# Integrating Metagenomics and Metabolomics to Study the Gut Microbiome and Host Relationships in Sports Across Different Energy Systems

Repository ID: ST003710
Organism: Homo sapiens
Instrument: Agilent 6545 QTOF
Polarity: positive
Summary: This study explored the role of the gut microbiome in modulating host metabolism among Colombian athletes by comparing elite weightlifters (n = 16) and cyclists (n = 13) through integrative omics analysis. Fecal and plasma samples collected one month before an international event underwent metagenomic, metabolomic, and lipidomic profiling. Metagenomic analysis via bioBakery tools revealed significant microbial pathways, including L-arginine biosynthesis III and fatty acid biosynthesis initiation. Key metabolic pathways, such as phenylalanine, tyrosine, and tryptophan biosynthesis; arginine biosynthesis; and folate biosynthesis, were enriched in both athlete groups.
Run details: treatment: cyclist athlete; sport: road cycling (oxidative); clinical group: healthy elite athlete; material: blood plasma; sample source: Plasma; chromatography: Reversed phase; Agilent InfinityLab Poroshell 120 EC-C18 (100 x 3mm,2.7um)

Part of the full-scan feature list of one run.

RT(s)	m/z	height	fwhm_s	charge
32	67.999	2.8e4	3	-
32	58.998	1.5e4	3	-
33	68.982	3.3e4	3	-
33	604.791	2.5e4	3	-
33	86.993	2.0e4	3	-
33	71.952	1.1e4	3	-
33	84.960	9.8e3	3	-
34	90.977	1.8e4	3	-
34	191.077	1.4e4	4	-
35	219.083	1.0e4	4	-
36	112.896	8.6e4	4	-
36	114.893	4.1e4	4	-
36	96.922	2.5e4	4	-
36	140.068	2.2e4	5	-
36	191.040	1.2e4	4	-
36	80.948	8.5e3	4	-
37	104.107	6.1e4	4	-
37	381.026	4.2e4	4	-
37	403.008	3.8e4	5	-
37	396.999	3.3e4	4	-
37	418.981	2.7e4	4	-
37	203.053	1.9e4	4	-
38	162.113	2.1e5	4	1
38	337.062	2.0e5	4	1
38	118.086	1.8e5	4	1
38	359.044	8.7e4	3	-
38	353.036	8.1e4	4	1
38	331.053	5.7e4	5	1
38	375.018	4.1e4	3	-
38	651.134	3.8e4	3	-
38	103.039	2.4e4	4	-
38	102.091	2.4e4	4	-
38	182.043	2.1e4	5	-
38	667.108	2.0e4	3	-
38	257.075	1.7e4	5	-
38	711.073	1.3e4	3	-
39	315.081	9.8e5	5	1
39	204.123	7.4e4	4	1
39	629.152	5.9e4	4	1
39	144.102	1.9e4	4	-
39	645.125	1.7e4	4	1
39	169.036	1.4e4	3	-
39	229.155	1.3e4	4	1
40	86.060	5.4e4	10	1
40	974.153	1.1e4	5	1
40	660.081	1.1e4	6	1
41	160.061	1.2e6	11	1
41	132.066	7.4e5	10	1
41	293.099	6.6e5	10	1
41	114.055	3.0e5	10	1
41	247.093	1.1e5	10	1
41	102.055	4.0e4	11	1
41	952.172	2.4e4	6	1
41	74.060	1.9e4	10	1
41	101.047	1.6e4	10	-
41	56.050	1.5e4	10	-
41	968.144	1.0e4	5	1
41	623.136	9.8e3	7	1
41	901.238	8.9e3	7	1
42	930.191	6.3e4	7	1
42	638.100	3.2e4	9	-
42	187.072	9.2e3	8	-
43	317.056	1.4e4	21	1
45	639.105	1.1e4	11	1
48	169.036	1.2e5	4	-
48	204.124	6.5e4	4	-
48	346.010	2.6e4	6	-
48	126.030	2.4e4	5	-
48	141.041	1.9e4	4	-
48	302.020	1.8e4	33	1
48	347.017	1.3e4	17	1
48	144.102	9.8e3	4	-
50	136.076	1.4e5	4	1
50	123.044	9.7e4	4	1
50	119.049	6.3e4	4	1
50	165.055	2.2e4	4	-
50	95.049	2.1e4	4	-
50	147.044	2.0e4	4	-
50	77.038	1.9e4	4	1
50	121.064	1.1e4	5	1
50	182.081	9.0e3	4	-
50	118.065	8.5e3	4	-
55	153.066	1.4e4	5	-
58	229.155	2.0e4	7	1
59	218.139	2.2e4	6	1
81	100.076	8.7e4	6	1
83	120.081	6.3e5	6	1
83	103.054	2.4e5	6	1
83	77.039	6.4e4	6	1
83	107.049	2.0e4	6	1
83	166.086	2.0e4	7	1
83	95.049	1.2e4	6	1
83	119.073	1.1e4	6	-
112	232.155	1.0e4	8	1
117	90.948	9.6e3	164	-
119	126.091	1.7e4	6	1
133	78.997	1.1e4	363	-
137	922.010	1.0e5	556	1
141	181.072	2.2e4	5	-
141	124.050	1.3e4	6	1
148	132.081	6.5e4	5	1
148	117.057	4.1e4	5	-
148	115.054	3.7e4	5	1
148	130.065	3.7e4	6	1
148	118.086	2.2e4	8	1
149	188.071	4.3e5	5	1
149	146.060	2.3e5	5	1
149	118.065	1.7e5	5	1
149	144.081	1.5e5	5	1
149	143.073	6.2e4	5	-
149	159.092	5.4e4	5	1
149	205.097	5.1e4	5	1
149	170.060	5.0e4	5	1
149	142.065	3.9e4	5	-
149	117.070	1.6e4	5	-
149	160.075	1.1e4	6	1
167	99.948	1.3e4	404	-
177	188.071	8.9e3	4	-
184	72.937	2.6e4	521	1
190	195.088	3.8e4	4	-
190	138.066	2.0e4	4	-
193	246.170	9.8e3	7	1
194	105.034	4.2e4	5	1
194	77.039	3.2e4	4	1
194	585.375	1.1e4	10	1
194	105.045	9.3e3	5	-
200	130.050	2.1e4	4	1
254	453.344	8.9e3	4	1
269	453.344	9.8e3	4	1
275	304.212	8.6e3	3	-
316	130.065	1.5e4	5	-
321	98.984	2.9e4	12	-
323	601.267	9.4e3	4	1
324	326.233	1.2e4	4	1
328	286.202	3.1e4	4	1
332	585.272	1.9e5	4	1
378	363.217	5.7e4	4	1
378	310.202	1.3e4	4	1
380	288.217	2.1e4	4	1
419	271.206	8.5e3	4	-
435	314.233	1.7e4	5	1
450	314.233	1.1e4	4	-
452	737.622	1.4e4	10	-
452	947.938	1.3e4	10	1
452	829.448	9.4e3	9	2
452	737.512	9.1e3	10	3
453	829.823	2.0e4	10	-
453	829.698	1.9e4	9	-
453	948.225	1.7e4	9	-
453	948.082	1.5e4	10	1
453	829.573	1.4e4	12	2
453	948.369	1.0e4	11	-
453	948.511	9.0e3	9	-
453	737.956	8.6e3	8	-
456	585.272	4.6e5	4	1
472	316.249	4.9e4	4	1
481	158.154	3.6e4	5	1
481	102.091	1.0e4	5	-
494	512.335	1.8e4	7	1
512	240.233	2.9e4	5	1
512	343.296	1.7e4	5	1
516	1093.181	1.3e4	9	2
517	288.290	1.0e5	4	1
517	1093.305	1.4e4	8	-
517	1093.055	1.0e4	9	2
518	881.854	1.1e4	7	-
518	882.154	9.1e3	8	-
519	979.724	4.9e4	7	1
519	980.058	3.9e4	9	1
519	979.612	3.8e4	7	3
519	979.501	2.0e4	7	3
519	980.392	1.2e4	7	-
519	881.952	9.4e3	8	-
519	882.054	9.4e3	7	-
519	979.390	9.2e3	9	2
520	1086.180	8.4e4	8	-
520	1086.055	7.2e4	8	-
520	1085.930	6.3e4	8	2
520	1086.556	3.7e4	9	-
520	1085.804	3.5e4	8	2
520	965.496	2.7e4	8	3
520	965.384	2.0e4	8	3
520	1085.679	1.3e4	10	-
520	965.274	1.2e4	8	3
521	1086.681	2.3e4	9	-
522	1085.989	1.0e4	10	-
522	1073.550	1.0e4	8	-
522	1073.423	8.5e3	9	-
523	288.290	2.2e5	4	1
523	1073.675	9.4e3	9	-
528	1087.312	3.5e4	8	1
528	1087.687	2.1e4	8	-
528	1086.936	1.9e4	8	2
529	149.023	7.4e4	5	1
529	1087.187	3.3e4	8	1
529	1087.061	2.5e4	8	2
529	1087.813	1.4e4	8	-
529	121.028	1.2e4	5	1
530	1071.053	1.8e4	9	2
530	1071.680	1.0e4	10	-
530	1070.928	1.0e4	9	2
530	1071.805	9.1e3	8	-
531	1071.304	2.5e4	8	1
531	1071.179	1.9e4	9	1
536	288.291	1.0e6	5	1
536	106.087	2.4e4	5	-
538	244.264	1.3e4	4	1
544	209.060	9.1e3	5	1
549	368.281	9.8e3	4	1
550	228.269	1.4e4	5	1
551	288.291	9.4e5	5	1
552	230.248	4.6e4	5	1
552	270.280	1.3e4	5	1
554	209.118	2.7e4	4	1
555	344.280	1.6e4	4	-
555	244.264	1.5e4	4	1
556	286.144	9.3e3	4	1
557	332.317	1.8e4	4	1
558	98.984	4.7e4	6	1
565	1087.252	1.6e4	7	1
565	1087.191	1.6e4	7	-
565	1087.128	1.3e4	7	1
565	1087.315	1.2e4	8	1
565	1087.066	1.1e4	9	-
566	1079.186	1.5e4	7	-
566	1079.124	1.4e4	9	1
566	1087.379	1.1e4	8	-
566	1079.061	1.1e4	9	2
566	1079.001	9.1e3	10	2
567	1079.250	1.5e4	8	-
567	1079.311	1.4e4	7	1
567	286.275	1.3e4	4	-
567	1079.376	1.1e4	8	-
567	1015.884	9.8e3	6	-
567	1015.763	8.6e3	7	-
568	268.264	1.3e4	5	1
581	583.254	1.1e4	7	1
590	370.296	1.2e4	4	1
596	268.264	9.0e3	4	1
596	371.328	8.9e3	4	-
597	415.212	4.7e5	5	1
597	119.086	2.3e5	5	1
597	437.194	7.8e4	5	1
597	135.080	7.3e4	5	1
597	453.168	6.1e4	6	1
597	316.322	5.4e4	9	1
597	281.139	4.3e4	5	1
597	107.086	3.3e4	5	-
597	432.239	2.0e4	4	1
597	468.309	1.8e4	4	1
597	846.442	1.5e4	3	-
599	205.123	1.0e4	5	1
600	251.128	2.9e4	5	1
603	316.322	1.4e5	4	1
603	106.086	8.8e3	5	-
604	288.254	1.7e4	4	1
606	264.270	1.3e4	5	1
609	270.316	5.6e4	5	1
612	299.139	9.0e3	5	1
612	585.270	8.7e3	4	1
613	468.309	1.5e5	4	1
616	316.322	6.8e5	4	1
616	106.087	1.0e4	4	-
623	494.325	2.9e4	5	1
624	518.325	5.8e4	4	1
627	542.325	2.3e4	5	1
628	149.060	2.3e4	5	1
628	337.105	1.2e4	5	1
628	105.034	1.1e4	5	-
630	316.322	4.7e5	5	1
630	512.336	3.0e4	5	1
632	518.325	2.1e4	5	1
632	372.312	1.0e4	4	-
632	258.280	9.3e3	6	1
634	256.301	3.0e5	5	1
637	304.301	9.9e4	6	1
637	212.238	9.0e3	4	1
638	516.307	1.2e4	5	1
639	494.325	2.3e5	5	1
640	482.325	1.7e4	5	1
641	223.064	9.7e3	4	-
647	314.306	1.2e4	4	-
650	478.294	3.0e4	4	1
650	337.274	2.5e4	5	1
654	520.343	1.4e6	5	1
654	184.073	2.2e5	5	1
654	542.323	9.9e4	5	1
654	1039.675	8.5e4	3	1
654	558.296	2.8e4	5	1
654	1061.656	1.9e4	3	-
654	125.000	1.7e4	5	-
654	502.293	1.3e4	4	1
654	619.258	1.3e4	5	1
654	502.329	9.9e3	5	1
654	1092.585	9.2e3	3	-
654	98.984	9.0e3	5	-
654	562.309	8.5e3	5	1
655	104.107	2.1e4	4	-
656	482.325	1.7e5	5	1
656	504.306	1.2e4	4	1
657	568.340	4.3e4	4	1
658	544.341	1.9e5	4	1
658	566.322	1.5e4	5	1
663	478.294	2.4e5	5	1
663	500.275	9.9e3	5	-
664	526.293	4.0e4	4	1
664	337.274	2.8e4	5	1
665	502.294	9.5e4	4	1
665	361.274	9.0e3	4	-
666	1021.626	1.2e4	6	1
667	568.341	1.6e5	4	1
667	542.323	1.1e5	8	1
667	1061.656	5.6e4	5	1
667	558.296	2.9e4	8	1
667	502.330	2.7e4	6	1
667	1066.130	2.2e4	4	2
667	1092.586	1.8e4	6	1
667	1050.657	1.7e4	4	2
667	806.965	1.7e4	4	2
667	546.798	1.3e4	4	1
667	619.259	1.1e4	7	1
667	791.987	1.1e4	5	2
667	562.309	1.0e4	7	-
667	539.313	1.0e4	5	2
668	521.347	1.4e6	6	1
668	1039.677	1.3e6	4	1
668	520.436	3.9e5	5	-
668	520.461	3.0e5	4	-
668	184.074	9.8e4	6	1
668	104.107	7.6e4	7	1
668	1087.673	6.5e4	7	1
668	547.299	1.6e4	5	2
668	125.000	1.1e4	6	-
668	1077.629	1.0e4	5	2
668	548.300	9.6e3	5	2
668	806.463	8.6e3	4	-
669	520.347	1.5e6	6	-
669	544.342	9.3e5	5	1
669	1063.673	3.3e5	4	1
669	1085.655	1.9e4	4	1
669	1063.158	1.3e4	4	1
670	566.322	3.6e4	5	1
670	582.295	1.0e4	4	1
675	118.086	1.1e4	28	-
677	424.343	6.9e4	4	1
678	313.274	1.2e4	5	1
678	454.294	1.0e4	5	1
680	298.347	1.8e5	5	1
680	508.340	2.0e4	5	1
681	542.323	1.0e4	5	-
682	520.340	1.4e5	5	-
682	272.223	3.0e4	7	1
683	496.346	1.5e6	4	-
683	497.345	8.6e5	4	1
683	184.074	4.2e5	4	1
683	991.675	3.6e5	4	1
683	518.323	1.3e5	5	1
683	1013.656	4.9e4	4	1
683	125.000	3.9e4	5	-
683	534.296	3.3e4	5	1
683	104.107	2.2e4	6	1
683	478.330	2.2e4	4	1
683	1002.656	1.6e4	4	2
683	755.987	1.4e4	4	2
683	1044.586	1.4e4	4	1
683	595.258	1.3e4	5	-
683	1018.633	1.3e4	4	-
683	596.264	9.3e3	5	1
684	98.984	1.3e4	5	-
684	1016.639	1.2e4	5	-
687	546.356	3.8e4	4	1
689	570.356	5.3e4	4	1
689	431.316	1.0e4	4	1
693	332.332	9.8e3	6	-
695	454.294	9.8e4	4	1
695	313.274	1.4e4	10	1
696	235.169	1.5e4	5	-
699	755.987	1.2e4	8	-
700	991.681	1.5e6	5	1
700	497.348	1.5e6	7	1
700	496.435	6.2e5	4	-
700	496.458	4.5e5	5	-
700	496.482	3.4e5	4	-
700	184.074	1.8e5	5	1
700	104.107	1.1e5	7	1
700	478.330	4.6e4	6	1
700	1018.129	3.0e4	5	2
700	523.299	1.7e4	7	2
700	770.965	1.7e4	5	2
700	258.110	1.5e4	5	-
700	125.000	1.4e4	8	-
700	522.798	1.4e4	7	-
700	524.300	1.3e4	5	2
700	770.465	1.1e4	7	-
700	515.313	9.2e3	7	2
700	762.980	8.6e3	5	2
701	546.357	1.4e5	5	1
701	1041.690	6.7e4	5	1
701	498.391	4.3e4	7	-
701	1029.629	1.3e4	6	1
